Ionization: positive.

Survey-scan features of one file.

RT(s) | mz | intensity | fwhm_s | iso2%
987 | 712.610 | 8.7e1 | 7 | -
987 | 649.622 | 8.7e1 | 5 | -
987 | 663.624 | 7.4e1 | 3 | -
987 | 541.439 | 7.4e1 | 5 | -
987 | 469.357 | 6.7e1 | 3 | -
987 | 653.658 | 6.4e1 | 5 | -
987 | 693.662 | 5.0e1 | 4 | -
988 | 475.387 | 9.2e1 | 7 | -
988 | 627.534 | 8.6e1 | 4 | -
988 | 217.106 | 6.3e1 | 10 | -
988 | 291.251 | 5.5e1 | 8 | -
988 | 927.238 | 5.2e1 | 8 | -
988 | 619.570 | 1.5e2 | 4 | -
988 | 609.597 | 1.0e2 | 22 | -
988 | 273.165 | 9.9e1 | 12 | -
988 | 419.335 | 5.4e1 | 3 | -
988 | 338.335 | 4.3e1 | 3 | -
988 | 383.329 | 3.7e1 | 3 | -
989 | 355.288 | 6.0e1 | 12 | -
989 | 623.510 | 5.9e1 | 4 | -
989 | 371.265 | 5.2e1 | 4 | -
989 | 507.456 | 1.2e2 | 6 | -
989 | 467.413 | 1.0e2 | 4 | -
989 | 503.412 | 9.8e1 | 6 | -
989 | 557.442 | 9.8e1 | 5 | -
989 | 449.373 | 9.2e1 | 4 | -
989 | 488.402 | 8.2e1 | 5 | -
989 | 671.567 | 7.8e1 | 4 | -
989 | 765.493 | 6.4e1 | 5 | -
989 | 421.342 | 6.0e1 | 20 | -
989 | 680.690 | 5.2e1 | 6 | -
989 | 570.584 | 4.7e1 | 4 | -
990 | 542.426 | 1.5e2 | 5 | -
990 | 533.464 | 1.2e2 | 4 | -
990 | 660.622 | 1.1e2 | 4 | -
990 | 530.442 | 1.1e2 | 4 | -
990 | 505.435 | 1.1e2 | 9 | -
990 | 502.418 | 8.8e1 | 10 | -
990 | 541.545 | 7.7e1 | 4 | -
990 | 758.568 | 7.4e1 | 6 | -
990 | 484.481 | 7.3e1 | 7 | -
990 | 925.242 | 6.2e1 | 9 | -
990 | 751.503 | 5.3e1 | 7 | -
990 | 716.670 | 5.0e1 | 5 | -
990 | 626.642 | 4.4e1 | 6 | -
990 | 662.627 | 1.5e2 | 16 | -
990 | 596.593 | 1.5e2 | 7 | -
990 | 491.420 | 1.1e2 | 9 | -
990 | 499.386 | 7.6e1 | 4 | -
990 | 474.386 | 7.0e1 | 4 | -
990 | 680.576 | 6.8e1 | 4 | -
990 | 707.484 | 6.7e1 | 5 | -
990 | 352.298 | 6.7e1 | 28 | -
990 | 542.552 | 6.4e1 | 9 | -
990 | 721.473 | 6.0e1 | 4 | -
990 | 584.591 | 5.4e1 | 5 | -
990 | 402.278 | 5.0e1 | 3 | -
990 | 525.396 | 4.9e1 | 3 | -
991 | 567.548 | 1.6e2 | 16 | -
991 | 556.439 | 1.5e2 | 8 | -
991 | 705.503 | 1.5e2 | 7 | -
991 | 684.577 | 1.2e2 | 8 | -
991 | 495.456 | 1.1e2 | 6 | -
991 | 652.650 | 9.7e1 | 6 | -
991 | 473.362 | 9.3e1 | 9 | -
991 | 541.431 | 7.7e1 | 6 | -
991 | 740.615 | 7.5e1 | 4 | -
991 | 663.463 | 6.6e1 | 4 | -
991 | 353.289 | 4.4e1 | 5 | -
991 | 587.496 | 1.3e2 | 7 | -
991 | 493.435 | 1.2e2 | 10 | -
991 | 643.551 | 9.2e1 | 4 | -
991 | 454.433 | 6.8e1 | 7 | -
991 | 500.394 | 6.8e1 | 4 | -
991 | 713.603 | 6.2e1 | 5 | -
991 | 500.500 | 5.9e1 | 5 | -
991 | 513.512 | 5.2e1 | 3 | -
992 | 523.482 | 1.5e2 | 16 | -
992 | 589.522 | 1.4e2 | 6 | -
992 | 410.350 | 1.3e2 | 4 | -
992 | 530.454 | 1.1e2 | 3 | -
992 | 674.625 | 1.1e2 | 9 | -
992 | 669.571 | 7.0e1 | 8 | -
992 | 397.336 | 6.0e1 | 3 | -
992 | 412.374 | 5.6e1 | 9 | -
992 | 630.444 | 5.1e1 | 6 | -
992 | 689.504 | 4.9e1 | 7 | -
992 | 431.327 | 4.3e1 | 5 | -
992 | 561.499 | 1.3e2 | 11 | -
992 | 676.642 | 1.2e2 | 13 | -
992 | 661.473 | 1.2e2 | 5 | -
992 | 584.495 | 1.2e2 | 2 | -
992 | 672.609 | 1.0e2 | 6 | -
992 | 451.385 | 1.0e2 | 12 | -
992 | 627.519 | 1.0e2 | 4 | -
992 | 735.435 | 9.9e1 | 6 | -
992 | 497.464 | 9.3e1 | 5 | -
992 | 668.595 | 9.3e1 | 5 | -
992 | 772.578 | 5.5e1 | 3 | -
992 | 926.242 | 5.5e1 | 5 | -
992 | 354.281 | 5.3e1 | 8 | -
992 | 336.293 | 4.8e1 | 6 | -
992 | 732.698 | 4.2e1 | 4 | -
993 | 553.528 | 1.3e2 | 6 | -
993 | 455.383 | 1.3e2 | 9 | -
993 | 664.633 | 1.2e2 | 5 | -
993 | 599.498 | 1.0e2 | 2 | -
993 | 464.412 | 9.8e1 | 4 | -
993 | 626.185 | 9.3e1 | 10 | -
993 | 583.594 | 8.0e1 | 7 | -
993 | 408.353 | 7.5e1 | 17 | -
993 | 367.300 | 7.1e1 | 33 | -
993 | 403.294 | 4.6e1 | 7 | -
993 | 405.311 | 4.1e1 | 10 | -
993 | 382.331 | 4.1e1 | 5 | -
993 | 752.658 | 4.1e1 | 4 | -
993 | 514.527 | 4.0e1 | 8 | -
993 | 512.402 | 1.4e2 | 51 | -
993 | 614.172 | 1.3e2 | 10 | -
993 | 629.536 | 1.1e2 | 5 | -
993 | 674.637 | 1.0e2 | 4 | -
993 | 611.606 | 6.6e1 | 4 | -
994 | 545.471 | 8.5e1 | 6 | -
994 | 513.505 | 6.9e1 | 3 | -
994 | 556.566 | 6.6e1 | 19 | -
994 | 680.681 | 6.0e1 | 6 | -
994 | 716.536 | 5.6e1 | 3 | -
994 | 702.677 | 4.7e1 | 6 | -
994 | 486.484 | 3.8e1 | 5 | -
994 | 633.413 | 3.8e1 | 5 | -
994 | 584.482 | 1.1e2 | 3 | -
994 | 671.561 | 9.6e1 | 6 | -
994 | 690.649 | 9.2e1 | 7 | -
994 | 459.349 | 8.6e1 | 6 | -
994 | 665.632 | 8.0e1 | 4 | -
994 | 666.659 | 7.6e1 | 3 | -
994 | 638.526 | 6.0e1 | 7 | -
994 | 654.190 | 5.9e1 | 5 | -
994 | 725.595 | 5.8e1 | 7 | -
994 | 371.273 | 5.8e1 | 6 | -
994 | 832.623 | 5.7e1 | 4 | -
995 | 625.187 | 1.3e2 | 9 | -
995 | 571.457 | 1.3e2 | 14 | -
995 | 509.469 | 1.3e2 | 10 | -
995 | 533.460 | 1.1e2 | 7 | -
995 | 661.482 | 1.1e2 | 4 | -
995 | 462.398 | 8.5e1 | 8 | -
995 | 514.425 | 7.4e1 | 7 | -
995 | 793.553 | 5.6e1 | 5 | -
995 | 500.504 | 4.6e1 | 6 | -
995 | 392.304 | 4.2e1 | 2 | -
995 | 609.585 | 1.5e2 | 14 | -
995 | 614.166 | 1.3e2 | 4 | -
995 | 553.539 | 1.2e2 | 4 | -
995 | 640.552 | 1.1e2 | 3 | -
995 | 427.380 | 5.0e1 | 4 | -
995 | 444.330 | 4.4e1 | 5 | -
996 | 429.308 | 6.4e1 | 10 | -
996 | 407.325 | 4.8e1 | 5 | -
996 | 561.412 | 4.7e1 | 5 | -
996 | 507.449 | 1.4e2 | 11 | -
996 | 572.423 | 1.3e2 | 5 | -
996 | 467.413 | 1.0e2 | 4 | -
996 | 652.650 | 9.7e1 | 4 | -
996 | 702.519 | 9.7e1 | 4 | -
996 | 547.489 | 9.5e1 | 4 | -
996 | 661.616 | 8.1e1 | 15 | -
996 | 273.165 | 7.8e1 | 12 | -
996 | 422.366 | 7.1e1 | 5 | -
996 | 513.497 | 6.4e1 | 3 | -
996 | 345.239 | 4.7e1 | 5 | -
996 | 627.188 | 4.6e1 | 7 | -
996 | 556.579 | 4.6e1 | 4 | -
996 | 368.305 | 4.4e1 | 6 | -
996 | 382.322 | 4.1e1 | 14 | -
997 | 481.431 | 1.4e2 | 12 | -
997 | 635.600 | 1.2e2 | 3 | -
997 | 664.644 | 1.0e2 | 4 | -
997 | 701.540 | 8.5e1 | 5 | -
997 | 740.636 | 7.2e1 | 11 | -
997 | 381.317 | 7.1e1 | 13 | -
997 | 394.334 | 6.7e1 | 12 | -
997 | 433.345 | 5.1e1 | 12 | -
997 | 442.424 | 4.5e1 | 4 | -
997 | 353.284 | 3.9e1 | 3 | -
997 | 600.526 | 1.4e2 | 4 | -
997 | 495.451 | 1.3e2 | 14 | -
997 | 447.341 | 1.2e2 | 5 | -
997 | 453.392 | 8.8e1 | 7 | -
997 | 499.395 | 8.7e1 | 8 | -
997 | 439.383 | 8.4e1 | 18 | -
997 | 726.608 | 8.2e1 | 7 | -
997 | 728.552 | 6.1e1 | 8 | -
997 | 691.661 | 5.8e1 | 8 | -
998 | 589.520 | 1.4e2 | 8 | -
998 | 575.511 | 1.3e2 | 3 | -
998 | 436.381 | 1.2e2 | 7 | -
998 | 668.584 | 1.0e2 | 4 | -
998 | 629.545 | 1.0e2 | 6 | -
998 | 473.357 | 8.8e1 | 12 | -
